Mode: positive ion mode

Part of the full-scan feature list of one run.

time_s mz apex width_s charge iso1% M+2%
1069 115.963 5.5e2 4 1 17 59
1069 139.989 3.5e2 4 - - -
1069 138.979 2.5e2 6 - - -
1069 133.977 2.1e2 3 - - -
1069 295.886 2.0e2 3 - - -
1069 101.509 1.3e2 5 - - -
1069 101.012 1.2e2 5 - - -
1069 103.962 1.2e2 4 - - -
1069 135.972 1.0e2 3 - - -
1069 147.954 9.4e1 4 - - -
1069 105.959 3.2e1 6 - - -
1069 437.780 2.1e1 9 - - -
1070 100.509 6.5e2 8 - - -
1070 111.019 2.1e2 6 - - -
1070 182.964 2.0e2 4 - - -
1070 100.013 1.3e2 6 - - -
1070 223.992 6.8e1 7 - - -
1070 299.891 5.1e1 10 - - -
1070 110.979 4.5e1 11 - - -
1070 365.796 4.1e1 7 - - -
1071 137.966 1.3e2 9 - - -
1071 153.962 5.5e1 8 - - -
1071 126.969 4.2e1 9 - - -
1071 273.893 3.7e1 11 - - -
1071 272.890 3.5e1 7 - - -
1072 125.966 9.1e1 7 - - -
1072 108.963 8.2e1 12 - - -
1072 178.993 5.9e1 7 - - -
1072 271.894 4.4e1 6 - - -
1073 140.954 1.8e2 13 - - -
1073 242.890 3.5e1 8 - - -
1074 110.017 2.4e1 10 - - -
1075 270.888 6.1e1 12 - - -
1075 262.867 5.8e1 5 - - -
1075 136.462 4.6e1 9 - - -
1075 131.975 2.3e1 18 - - -
1076 141.958 5.0e2 19 - - -
1076 158.960 4.8e2 19 - - -
1076 186.958 2.6e2 24 - - -
1076 258.884 1.4e2 14 - - -
